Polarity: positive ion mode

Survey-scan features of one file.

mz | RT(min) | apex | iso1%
348.470 | 2.98 | 6.2e3 | -
360.210 | 2.98 | 5.4e3 | -
514.218 | 2.98 | 5.3e3 | -
374.227 | 2.98 | 2.0e4 | 18
503.236 | 2.98 | 7.4e3 | 63
356.217 | 2.98 | 5.0e3 | -
652.965 | 2.98 | 4.7e3 | -
612.639 | 2.98 | 4.7e3 | -
325.642 | 2.98 | 4.3e3 | -
555.456 | 2.99 | 2.8e4 | 75
666.952 | 2.99 | 2.3e4 | -
459.481 | 2.99 | 1.8e4 | -
555.289 | 2.99 | 1.6e4 | -
405.524 | 2.99 | 1.5e4 | 65
612.327 | 2.99 | 1.3e4 | -
555.957 | 2.99 | 1.1e4 | -
611.968 | 2.99 | 6.9e3 | 29
673.937 | 2.99 | 6.1e3 | -
607.783 | 2.99 | 5.5e3 | -
851.941 | 2.99 | 4.8e3 | -
459.229 | 3.00 | 1.6e4 | 62
832.681 | 3.00 | 1.5e4 | 60
832.930 | 3.00 | 1.5e4 | -
561.789 | 3.00 | 1.3e4 | -
667.144 | 3.00 | 9.7e3 | -
437.253 | 3.00 | 7.6e3 | 32
832.426 | 3.00 | 7.4e3 | -
674.336 | 3.00 | 5.1e3 | -
558.794 | 3.00 | 4.8e3 | -
436.753 | 3.00 | 4.5e3 | -
255.945 | 3.00 | 1.3e4 | -
183.185 | 3.00 | 9.3e3 | -
562.040 | 3.00 | 6.4e3 | -
748.375 | 3.00 | 4.4e3 | -
616.997 | 3.01 | 4.9e3 | -
185.021 | 3.01 | 4.3e3 | -
257.979 | 3.01 | 4.6e3 | -
241.979 | 3.02 | 3.1e4 | -
316.053 | 3.02 | 2.2e4 | -
188.920 | 3.02 | 1.9e4 | -
198.940 | 3.02 | 1.9e4 | -
273.955 | 3.02 | 1.4e4 | -
231.908 | 3.02 | 1.2e4 | -
120.079 | 3.02 | 9.8e3 | -
151.034 | 3.02 | 9.5e3 | -
280.096 | 3.02 | 7.7e3 | -
229.141 | 3.02 | 4.5e3 | -
496.276 | 3.02 | 6.5e3 | 58
508.030 | 3.02 | 5.3e3 | -
507.775 | 3.02 | 5.3e3 | 68
493.694 | 3.02 | 4.6e3 | -
218.974 | 3.02 | 4.5e3 | -
783.853 | 3.03 | 8.3e3 | 82
501.931 | 3.03 | 8.0e3 | 54
304.789 | 3.03 | 7.9e3 | -
457.177 | 3.03 | 6.7e3 | -
218.151 | 3.03 | 5.8e3 | -
604.297 | 3.03 | 5.6e3 | -
875.400 | 3.03 | 5.4e3 | -
608.383 | 3.03 | 1.0e4 | -
547.767 | 3.03 | 9.7e3 | -
652.030 | 3.03 | 5.9e3 | -
652.693 | 3.03 | 4.6e3 | -
488.270 | 3.03 | 4.5e3 | -
553.951 | 3.04 | 2.1e4 | 85
830.415 | 3.04 | 5.5e3 | 84
425.204 | 3.04 | 5.2e3 | -
567.262 | 3.04 | 4.6e3 | 39
408.212 | 3.04 | 5.0e3 | -
527.764 | 3.05 | 8.3e3 | 79
431.894 | 3.05 | 5.1e3 | -
274.639 | 3.05 | 4.9e3 | -
646.847 | 3.05 | 8.9e3 | 88
798.864 | 3.05 | 7.4e3 | 78
418.727 | 3.05 | 4.9e3 | 54
478.289 | 3.05 | 4.8e3 | -
532.919 | 3.06 | 2.3e4 | 88
399.940 | 3.06 | 1.8e4 | 42
400.193 | 3.06 | 1.8e4 | -
798.871 | 3.06 | 7.5e3 | 77
545.564 | 3.06 | 5.8e3 | 85
678.865 | 3.06 | 4.6e3 | -
360.213 | 3.06 | 1.9e4 | 22
540.042 | 3.06 | 9.8e3 | -
472.275 | 3.06 | 7.7e3 | 72
539.791 | 3.06 | 7.3e3 | 103
201.122 | 3.06 | 6.2e3 | -
679.358 | 3.06 | 4.5e3 | -
502.772 | 3.07 | 6.5e3 | -
664.843 | 3.07 | 4.2e3 | 82
493.883 | 3.08 | 7.8e3 | 80
370.918 | 3.08 | 4.6e3 | -
690.346 | 3.08 | 4.2e3 | 47
484.247 | 3.08 | 2.5e4 | 44
721.345 | 3.08 | 1.5e4 | 69
491.730 | 3.08 | 7.3e3 | 28
370.664 | 3.08 | 6.1e3 | -
662.803 | 3.08 | 5.3e3 | -
471.001 | 3.09 | 2.8e4 | -
470.751 | 3.09 | 2.3e4 | 68
